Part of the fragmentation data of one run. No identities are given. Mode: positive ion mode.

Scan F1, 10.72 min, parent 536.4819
133.1007;4
161.1393;3
197.9708;4
226.9557;3
234.2367;3
246.2306;4
250.2544;9
251.2599;6
256.2644;5
262.2537;100
263.2583;26
279.2308;3
280.2634;19
281.2665;6

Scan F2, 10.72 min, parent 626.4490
215.1006;12
216.1040;7
216.9265;8
226.9513;18
232.1324;5
284.9096;5
289.9131;5
447.4004;5
517.4330;6
558.4874;100
558.6028;6
559.4910;43
560.2684;5
560.4909;16

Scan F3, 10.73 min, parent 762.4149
158.9659;14
184.0765;14
226.9522;100
237.1288;14
352.9047;25
404.9089;19
420.8846;17
420.9710;15
446.3781;14
472.9146;14
558.4872;27
559.5159;14
717.4274;14
759.5343;14

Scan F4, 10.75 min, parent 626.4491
158.9648;29
215.1079;32
216.9214;27
218.9191;21
226.9510;33
319.2637;18
356.0731;19
396.2636;18
499.3707;19
558.4874;100
558.7322;17
559.4868;76
624.3572;22
624.6138;26

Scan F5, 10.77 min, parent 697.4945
158.9899;68
200.9871;64
223.8606;80
240.0050;67
255.0591;67
266.0167;66
290.9781;69
364.0369;72
430.9763;68
559.5732;100
560.5954;68
561.3355;76
695.5364;89
695.6130;72

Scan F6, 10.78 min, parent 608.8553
130.0055;18
197.1148;14
200.9876;100
222.1190;14
226.9899;34
234.2310;17
244.9888;15
271.0273;17
315.9929;15
322.1719;13
327.2827;17
336.9811;26
407.2003;15
484.3482;18

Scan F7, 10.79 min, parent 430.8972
91.0092;9
135.1495;9
157.0098;9
159.0169;100
160.0224;13
185.0748;6
227.0280;26
227.0722;8
228.0240;6
315.3347;6
388.4228;4
391.3076;7
427.4402;9
428.4588;11

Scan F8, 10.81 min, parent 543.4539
201.0192;86
202.0296;21
203.0182;21
227.0278;43
244.0338;22
252.9572;22
263.0342;21
271.1077;21
285.3131;19
299.0167;21
409.4568;22
414.3489;23
540.1475;21
541.3040;100

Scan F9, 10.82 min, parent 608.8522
159.0215;11
176.0063;10
201.0189;100
202.0267;19
227.0288;38
237.0907;13
266.0531;13
267.0753;10
271.0664;10
337.0498;36
363.0533;11
448.0370;22
543.6660;18
606.5945;10

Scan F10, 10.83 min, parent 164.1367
106.0833;8
107.0888;17
107.1012;11
120.1003;42
121.1076;14
131.1017;9
132.1040;8
134.1184;83
135.1262;100
136.1291;23
147.1267;10
148.1354;13
149.0249;8
149.1412;16

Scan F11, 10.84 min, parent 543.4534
199.1039;14
200.9869;100
201.9901;11
226.9115;14
226.9907;28
252.9212;12
274.9561;11
299.3247;14
381.0231;18
409.2916;16
479.3677;13
504.3585;10
540.9502;18
541.2155;46

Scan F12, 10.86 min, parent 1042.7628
158.9890;18
200.9818;20
226.9898;100
362.9911;35
430.9884;44
498.9885;42
499.9804;28
564.0324;19
566.9749;23
634.9894;56
702.9813;38
770.9783;30
771.9704;21
840.9094;22

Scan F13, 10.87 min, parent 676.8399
158.9931;26
200.9863;37
226.9893;37
242.9747;35
266.0053;41
268.0104;20
334.0040;18
391.3060;19
404.9824;100
419.4471;21
430.9755;38
472.9848;18
540.9770;24
607.5385;29

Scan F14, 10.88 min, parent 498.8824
90.9928;6
145.8347;8
158.9899;100
159.9916;8
160.9893;7
226.9891;75
227.0640;6
227.9883;14
229.1562;6
260.1731;6
294.9943;8
299.9689;6
300.9724;7
496.6511;40

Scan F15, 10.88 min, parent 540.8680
135.0181;15
158.9895;14
198.0126;15
200.9856;100
226.9856;26
241.1129;14
249.1806;14
266.0053;23
269.0112;14
271.0258;15
285.1808;13
321.0899;19
482.4658;14
538.9282;16

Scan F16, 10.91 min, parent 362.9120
90.9742;67
158.9615;100
159.9649;18
176.9665;26
223.0540;18
226.9503;20
230.0598;18
231.0637;23
232.0539;19
239.1530;17
240.0566;21
251.8053;19
295.1118;17
309.2104;20

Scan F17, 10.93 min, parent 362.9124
90.9787;24
158.9637;100
159.9648;19
226.9476;38
228.9517;20
230.0568;19
230.0914;15
231.0676;14
232.0542;19
253.0678;15
344.2625;11
357.7632;16
361.2342;18

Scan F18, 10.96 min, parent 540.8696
129.9912;18
200.9541;100
226.9523;37
265.9630;26
268.9374;18
271.0433;17
336.9338;28
337.9353;16
406.9551;19
462.1679;17
481.3202;17
510.1773;21
539.2828;18
539.3660;25

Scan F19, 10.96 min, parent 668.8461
158.9629;31
223.1629;16
226.9539;100
228.9506;15
254.9530;18
362.9222;24
397.8893;18
430.9062;47
430.9307;15
498.8926;37
566.8906;17
601.4716;15
666.4623;15
666.6575;17

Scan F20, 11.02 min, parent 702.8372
158.9620;7
164.0894;3
200.9467;3
226.9496;100
227.9572;6
294.9368;12
362.9242;14
362.9917;3
363.9164;3
364.9374;5
430.9128;10
498.9011;3
615.5038;3
659.4440;3

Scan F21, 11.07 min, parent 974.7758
158.9632;15
226.9500;70
265.9543;16
362.9229;55
430.9088;100
431.9153;36
432.9249;15
498.8949;55
566.8795;82
567.9003;19
589.5109;21
634.8788;30
702.8509;25
941.3631;22

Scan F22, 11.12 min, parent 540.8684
123.0340;16
158.9627;23
197.9740;26
200.9515;100
200.9829;18
226.9525;33
236.1326;18
265.9594;19
270.9709;21
285.2375;19
313.2782;19
321.0257;17
336.9106;19
474.2944;19

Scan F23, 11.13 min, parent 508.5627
128.9534;93
175.9367;69
198.2205;67
226.9542;69
230.9200;67
246.9013;100
259.2061;73
295.1947;71
371.1449;64
373.1529;81
438.7811;67
444.7123;84
451.2498;66
487.3286;63

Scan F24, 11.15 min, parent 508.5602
139.0376;47
151.1261;72
175.9557;83
190.9204;54
200.9454;62
226.9459;100
247.1398;51
278.1173;69
279.0241;56
310.9410;55
353.1838;47
475.4185;54
506.3957;72
506.5666;59

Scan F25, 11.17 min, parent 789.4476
158.9643;35
226.9510;61
243.9385;17
354.2842;17
362.9281;35
379.9198;49
430.9068;53
515.8893;27
551.2558;36
563.4662;100
564.4720;75
565.4702;31
599.8483;17
617.4052;17

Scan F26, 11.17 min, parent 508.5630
109.0958;48
155.1379;49
158.9612;100
226.9519;67
235.0855;69
237.1068;48
242.2927;62
305.1254;52
362.1793;61
417.2828;49
435.2709;62
439.2327;66
448.3977;61
506.6062;75

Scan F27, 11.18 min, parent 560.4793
160.9751;30
216.9199;35
223.9879;45
226.9553;100
274.2317;45
355.1507;30
366.8992;49
411.1512;31
421.0974;42
434.8856;36
441.2378;39
447.3918;30
522.4018;43
558.8607;50

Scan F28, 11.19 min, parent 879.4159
178.9704;11
217.0958;9
226.9505;27
336.9323;13
339.9949;10
401.9342;15
404.9189;17
430.9101;24
469.9185;14
540.8791;10
811.4661;100
812.4663;57
813.4670;24
877.6692;11

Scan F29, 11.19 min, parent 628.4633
178.0902;12
216.9287;10
226.9536;18
227.9608;10
287.1175;9
356.1678;10
559.4835;9
560.0939;10
560.5007;100
560.5792;12
561.5107;32
562.5074;18
575.3150;10
611.3536;9

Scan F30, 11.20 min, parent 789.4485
200.9543;21
226.9514;43
242.9215;21
288.2652;21
362.9340;32
378.9232;25
391.3240;21
430.9117;21
447.9130;42
500.7337;21
551.2535;42
563.4642;100
564.4615;79
608.8832;29

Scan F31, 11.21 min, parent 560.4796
153.0877;37
158.9641;71
200.9545;43
201.9460;30
218.9238;43
226.9514;100
265.9686;38
406.2633;27
501.2733;31
542.5297;42
557.4695;29
558.4285;30
558.4944;37
558.5649;56

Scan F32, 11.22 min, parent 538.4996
129.9880;37
197.9727;17
200.9532;70
200.9771;15
216.1178;20
226.9558;17
252.2733;37
253.2727;15
264.2693;100
265.2697;16
282.2789;27
477.3051;20
535.3059;16
536.6063;24

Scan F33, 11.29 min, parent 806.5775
226.9493;100
243.9358;28
265.9577;59
294.9441;26
329.1761;19
362.9243;25
401.9427;26
430.9115;54
469.9283;42
498.9039;18
547.5036;20
701.9937;18
702.8511;20
770.8551;21

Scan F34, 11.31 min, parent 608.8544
135.0033;15
158.9635;18
159.9591;16
200.9485;100
203.0697;19
226.9478;30
265.9640;21
330.1611;14
336.9252;24
382.2454;14
469.9169;15
541.4318;14
564.4597;14
606.8890;17

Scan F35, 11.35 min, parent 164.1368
106.0588;6
107.0902;7
115.0549;8
117.0681;7
120.0800;11
121.0840;7
134.0959;38
135.1031;100
136.1092;35
146.0973;8
148.1082;28
149.1172;24
162.1228;8
164.1400;19

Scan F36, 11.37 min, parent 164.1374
94.0729;7
103.0574;10
106.0650;5
107.0882;7
120.0821;15
121.0851;7
122.0841;5
130.0605;8
134.0957;74
135.1024;100
136.1077;26
148.1090;34
149.1195;23
150.1141;8

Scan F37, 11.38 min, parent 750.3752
129.9839;9
158.9613;13
200.9584;10
226.9511;11
242.9234;8
270.9832;8
362.9161;10
410.9585;9
509.2001;8
709.3761;100
710.3837;48
711.3846;33
712.3880;15
713.4108;10

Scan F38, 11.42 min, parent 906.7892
197.9765;8
226.9497;70
227.9577;8
294.9328;11
296.9990;8
362.9227;45
430.9119;100
431.9165;18
498.9059;25
566.8953;19
567.8896;12
634.8691;21
702.8647;23
704.8317;8

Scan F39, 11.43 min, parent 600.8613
130.9655;20
158.9657;21
226.9510;100
302.2450;18
307.1576;18
311.0063;18
336.9064;19
362.9291;20
418.3224;20
430.9116;62
498.9120;29
513.2687;18
566.8766;37
598.4038;19

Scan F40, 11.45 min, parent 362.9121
90.9768;14
113.9457;15
134.0930;14
148.1120;14
150.1267;12
158.9633;100
163.0769;15
180.9611;13
226.9496;16
232.0493;10
240.0534;11
242.0532;21
346.2084;13
361.0276;11

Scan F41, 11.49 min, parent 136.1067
91.0525;6
96.0783;4
103.0625;4
105.0734;4
106.0642;26
107.0717;5
108.0725;4
117.0628;6
118.0630;4
119.0740;4
120.0797;63
121.0884;100
122.0899;13
134.0966;8

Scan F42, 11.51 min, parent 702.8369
158.9624;13
158.9932;3
226.9496;100
227.9539;8
294.9364;10
320.2629;3
330.9897;3
362.9283;23
363.9304;3
430.9136;14
431.9163;3
498.9127;5
560.4319;3
700.6488;4

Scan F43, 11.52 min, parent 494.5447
111.0413;31
158.9674;83
160.9692;39
173.0213;35
226.9459;100
230.9229;36
289.8947;28
295.0270;32
350.9570;31
363.2090;40
380.1396;34
425.2835;23
440.2955;28
491.4007;26

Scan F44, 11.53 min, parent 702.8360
129.9908;3
158.9637;9
175.0329;3
226.9523;100
227.9511;3
228.9530;5
294.9402;17
320.9481;3
362.9283;19
430.9147;10
431.9446;4
434.3287;3
437.1995;3
507.1526;3

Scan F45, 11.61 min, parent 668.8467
158.9635;20
159.1165;17
226.9505;100
258.8990;19
294.9421;47
362.9265;48
362.9897;16
430.9177;52
495.3668;17
498.9025;31
533.4506;27
534.4540;22
566.8820;26
603.4940;19

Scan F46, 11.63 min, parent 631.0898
137.1342;6
158.9640;42
226.9509;100
227.9597;7
271.9788;6
294.9379;17
338.9608;7
356.9005;7
362.9244;13
372.3323;6
379.1721;6
403.3597;7
487.4450;6
519.1998;7

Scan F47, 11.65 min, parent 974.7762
226.9495;83
244.9505;13
265.9663;17
362.9235;62
379.9079;18
430.9139;100
498.8998;47
499.8719;16
499.9030;13
566.8848;43
631.8769;13
634.8751;28
702.8591;41
956.5471;13

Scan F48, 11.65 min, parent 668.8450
158.9645;31
160.9724;16
200.9544;18
226.9526;86
295.1466;18
362.9262;36
430.9106;100
472.9033;26
498.8973;20
499.9297;17
532.3852;17
533.4637;42
534.4495;23
566.8870;58

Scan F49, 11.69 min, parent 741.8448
129.9903;13
200.9543;32
226.9515;51
227.9533;15
265.9585;100
330.9819;15
336.9258;36
362.9211;21
401.9274;21
436.8897;14
469.9213;21
472.8842;14
472.9112;19
524.8804;15

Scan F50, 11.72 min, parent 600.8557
90.9765;16
158.9698;28
195.0996;16
226.9518;100
249.1697;18
260.0904;19
294.9388;24
362.9239;51
430.9204;49
432.9254;17
498.9002;22
502.8830;17
597.6045;17
598.2955;16

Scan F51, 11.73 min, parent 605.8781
129.9852;17
158.9593;28
158.9852;18
197.9729;19
200.9513;100
226.9496;79
265.9664;42
266.0035;17
337.9294;17
437.1844;19
469.3556;17
545.4026;17
603.2418;17
603.4552;18

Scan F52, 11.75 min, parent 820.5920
132.9845;72
158.9632;85
212.9769;60
226.9517;100
270.3192;65
306.8894;80
336.9223;68
362.9485;93
443.2486;61
472.9207;69
514.8846;65
591.5052;89
685.4813;68
817.4927;95

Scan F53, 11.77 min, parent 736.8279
158.9638;21
226.9501;100
289.1614;21
294.9482;25
362.9300;60
371.2273;18
423.1912;21
430.9189;22
469.9245;18
498.9114;25
499.8970;17
620.3722;18
635.8678;20
702.8732;19

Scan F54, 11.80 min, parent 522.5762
140.9663;87
226.9521;71
235.1468;63
237.1071;59
270.3171;54
272.1920;68
295.1206;56
295.1514;71
319.1114;84
320.8558;54
333.2361;100
366.8875;79
475.3105;70
480.3438;67

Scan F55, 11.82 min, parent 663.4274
135.1134;15
158.9614;25
165.1316;14
193.1148;14
226.9510;51
236.1385;14
362.9243;20
495.2666;33
496.2690;15
551.3293;100
552.3272;29
607.3918;83
608.4052;27
661.5016;23

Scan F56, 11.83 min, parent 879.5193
216.0775;7
216.9172;10
217.1036;100
218.1072;8
226.9517;12
265.9619;11
362.9249;11
367.2402;6
401.9323;12
404.9108;8
469.9240;9
472.9020;13
518.2858;6
608.8948;9

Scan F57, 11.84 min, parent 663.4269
158.9643;14
226.9450;54
265.9630;15
327.3159;15
352.8966;18
495.2591;63
496.2707;20
497.2744;15
551.3240;93
552.3272;79
553.3229;18
607.3867;100
607.8342;14
608.3875;55

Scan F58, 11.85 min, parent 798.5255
119.0703;7
136.1107;100
137.1129;16
226.9483;18
265.9738;7
281.9348;6
305.1263;6
318.2273;7
323.9581;7
420.8946;7
430.9191;14
454.3429;6
513.3433;6
685.4356;12

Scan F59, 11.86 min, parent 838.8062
158.9637;10
173.0777;32
174.0789;11
175.1209;8
176.1391;10
226.9489;58
294.9385;15
362.9230;75
363.9240;12
430.9102;100
498.8973;24
499.9041;10
566.8887;32
838.8084;8

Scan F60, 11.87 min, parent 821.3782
200.9550;10
226.9521;25
362.9167;15
377.2949;10
391.3199;10
417.8852;12
472.9139;12
498.8986;11
559.8809;12
605.8996;10
685.4234;100
686.4339;39
687.4308;16
704.4389;10

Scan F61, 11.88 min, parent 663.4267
161.1351;16
216.9209;18
226.9529;32
234.0959;16
273.1456;16
362.9287;32
440.2012;17
495.2584;52
496.2695;40
551.3253;100
552.3227;53
553.3358;22
607.3830;60
608.3862;19

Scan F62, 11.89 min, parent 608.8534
129.9881;8
135.0024;10
158.9605;13
158.9781;8
200.9517;100
226.9489;43
265.9620;11
266.9690;10
336.9218;24
345.2719;9
362.9319;14
379.9221;9
384.2206;9
606.9017;10

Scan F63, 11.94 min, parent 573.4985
158.9763;23
200.9719;23
207.0793;17
226.9715;37
228.9809;17
243.9648;33
294.9604;25
311.9717;22
347.2543;18
373.2010;24
427.1787;23
570.4526;19
570.5953;20
571.5500;100

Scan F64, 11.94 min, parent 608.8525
158.9777;16
200.9708;50
202.9898;17
226.9709;41
265.9919;37
271.0000;16
298.9422;15
336.9582;100
337.9607;16
341.0625;18
378.9247;19
404.9625;82
574.7341;16
605.5735;18

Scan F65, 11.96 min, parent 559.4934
158.9609;19
160.9670;19
200.9510;17
216.9228;53
219.0583;21
226.9496;100
299.9085;19
319.2563;17
401.3465;17
502.8853;23
516.5080;17
522.5138;17
547.6849;19
557.3918;22

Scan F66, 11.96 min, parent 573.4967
107.0845;29
107.9636;35
129.0666;38
226.9530;92
237.0115;33
237.9653;31
281.9601;33
302.2256;30
340.1112;37
371.1570;30
395.0955;32
502.4213;31
547.9131;39
571.5018;100

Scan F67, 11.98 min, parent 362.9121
90.9804;25
148.1093;12
150.1288;10
158.9619;100
159.1611;9
160.9714;14
226.9476;27
227.9491;9
230.0606;22
232.0482;13
240.0412;9
241.0536;9
345.1975;10
361.1504;11

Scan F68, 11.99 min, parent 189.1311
106.0651;17
129.0570;14
133.0852;19
134.0980;100
135.0901;10
146.0938;12
148.1044;14
149.1196;43
150.1215;20
158.0908;18
163.0206;15
173.1073;18
174.1242;20
187.1353;15

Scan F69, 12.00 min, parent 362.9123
90.9775;76
122.9786;24
149.1186;19
158.9644;100
158.9880;26
159.9656;24
223.0907;30
226.9534;62
230.0570;24
231.0600;17
232.0702;31
232.1369;21
233.0596;25
240.0544;25

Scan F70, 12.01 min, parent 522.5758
200.9443;62
226.9508;77
252.9699;83
256.2216;72
276.9357;80
322.3493;81
335.1515;62
336.9318;74
371.0062;100
395.3157;71
447.4057;74
457.3146;84
478.3323;90
520.1265;80

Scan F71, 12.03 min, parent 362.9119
90.9743;20
115.9790;11
158.9640;100
160.9688;11
161.0471;13
215.0318;12
216.0398;16
226.9489;40
230.0542;23
232.0553;17
240.0534;16
241.0565;14
333.2338;14
347.1820;17

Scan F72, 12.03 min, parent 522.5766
97.1012;88
201.9555;64
226.9487;80
230.9253;100
237.1146;77
260.1225;69
267.0563;89
295.6761;64
298.9188;69
351.1686;66
385.1762;69
387.1669;81
419.2625;94
456.0637;80

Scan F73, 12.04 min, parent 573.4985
90.9727;17
158.9619;18
198.9462;18
200.9527;30
205.0870;18
226.9490;25
297.2832;20
298.9154;17
410.8818;18
530.6679;19
570.3711;19
571.4172;19
571.5001;100
571.5599;19

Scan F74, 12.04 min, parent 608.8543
158.9613;17
173.0130;20
175.1109;19
200.9490;100
226.9502;31
243.9346;18
265.9590;52
294.9340;31
336.9254;19
404.9250;21
407.2792;19
447.8937;16
541.8345;17
606.4576;21

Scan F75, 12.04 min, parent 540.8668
129.9870;43
132.9864;14
135.0021;24
158.9602;13
200.9507;100
226.9494;52
265.9647;21
268.9362;15
268.9623;18
344.2587;12
382.1824;15
409.1610;10
439.2676;14
497.2800;12

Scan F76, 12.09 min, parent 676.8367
200.9452;22
226.9513;46
262.1502;17
264.1809;17
265.9637;26
336.9254;100
404.9158;50
406.9632;32
430.9037;21
448.8909;18
471.9343;17
472.9063;48
514.9225;19
611.1558;19

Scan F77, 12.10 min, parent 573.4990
158.9639;23
197.9764;18
200.9542;18
218.9352;22
226.9516;39
243.9436;24
265.9601;20
276.9341;20
286.9892;20
367.0744;17
371.1637;19
501.3839;16
570.3705;19
571.5099;100

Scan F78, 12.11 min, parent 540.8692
129.9885;18
134.9988;26
158.9628;31
162.9430;19
165.9467;19
197.9860;45
200.9533;100
226.9531;25
265.9650;24
300.3024;18
308.8673;22
311.0221;22
471.2798;20
475.3757;19

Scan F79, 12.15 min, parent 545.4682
134.9984;100
150.1273;58
158.9655;47
198.9532;49
198.9813;53
221.9728;51
226.9486;48
265.9860;69
303.0608;61
317.9003;56
475.3930;56
502.3423;46
543.4595;64
543.4680;45

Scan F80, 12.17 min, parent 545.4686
120.9854;70
158.9609;73
187.1333;87
200.9508;82
270.9844;100
275.1214;80
298.9099;66
342.0520;68
366.9171;73
411.1984;64
473.4239;86
474.3206;64
475.3441;80
487.2810;96

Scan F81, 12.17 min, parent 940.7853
158.9606;13
226.9509;100
294.9402;13
362.9277;19
413.2794;14
430.9097;38
446.9191;12
498.9027;23
572.5240;15
716.3245;12
803.6093;19
819.3525;13
873.8055;16
908.8235;14

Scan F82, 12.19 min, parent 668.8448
158.9724;44
159.9772;11
223.9955;14
226.9595;100
294.9520;18
326.9166;15
362.9417;37
363.9367;12
423.3243;13
430.9252;60
432.0249;16
485.9778;12
498.9177;18
566.9105;19

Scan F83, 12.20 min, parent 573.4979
151.1389;16
158.9694;46
200.9615;23
209.0823;18
226.9597;46
242.9305;16
243.9456;19
265.9759;22
301.2252;18
333.2115;16
503.3819;16
540.8663;17
571.5242;100
571.5825;17

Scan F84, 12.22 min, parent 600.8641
150.1435;24
158.9814;30
200.9764;12
226.9781;100
228.9817;9
327.1789;11
362.9632;40
423.2335;13
430.9649;41
465.1303;12
498.9548;14
555.5020;12
566.9337;11
570.9423;16

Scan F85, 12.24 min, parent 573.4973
107.9861;15
130.0107;14
135.0282;16
158.9947;52
215.1581;15
226.9885;29
233.9591;14
293.2229;18
336.9916;15
437.2358;17
558.5222;14
559.3504;15
571.5183;15
571.6160;100

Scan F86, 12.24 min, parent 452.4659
123.0641;29
140.9832;40
158.9859;38
200.2374;100
212.2485;36
228.2827;27
231.1001;28
243.1690;43
257.3157;31
264.1787;35
284.3486;46
315.2397;37
333.0076;40
448.8654;40

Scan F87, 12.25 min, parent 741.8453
158.9918;45
200.9859;27
226.9950;100
266.0119;35
269.0209;20
294.9944;28
311.0800;17
336.9923;41
362.9986;18
402.0118;25
470.0259;18
498.9964;21
515.2811;21
541.0095;23

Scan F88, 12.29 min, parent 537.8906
129.9861;51
132.9882;21
158.9613;20
197.9753;35
198.9483;17
200.9497;100
226.9480;22
242.9349;14
265.9607;14
299.2034;17
442.9191;13
480.2995;22
492.3378;14
518.5095;15

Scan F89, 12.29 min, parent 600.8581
158.9620;57
226.9496;100
263.1217;17
294.9294;15
326.8945;25
362.9255;73
364.9307;19
393.3024;15
430.9138;28
492.8766;17
498.8929;34
499.9045;22
557.5096;16
566.8837;26

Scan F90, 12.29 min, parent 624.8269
150.1233;16
158.9613;59
200.9508;27
216.9167;50
217.0816;16
218.9213;28
226.9479;100
265.9540;17
281.9479;17
340.3508;20
349.0374;21
362.9164;29
559.4943;18
596.4841;17

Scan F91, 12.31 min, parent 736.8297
158.9609;22
173.0785;17
226.9501;100
226.9820;14
227.9441;19
265.9518;16
362.9268;76
430.9119;66
488.8662;13
497.0451;14
498.9037;72
500.8949;12
662.4224;15
702.8457;17

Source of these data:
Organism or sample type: Acropora yongei
Mass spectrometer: maXis
Run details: extract: 70% methanol; material: coral tissue extract; method: C18 UPLC, positive ESI, maXis Q-TOF
Dataset: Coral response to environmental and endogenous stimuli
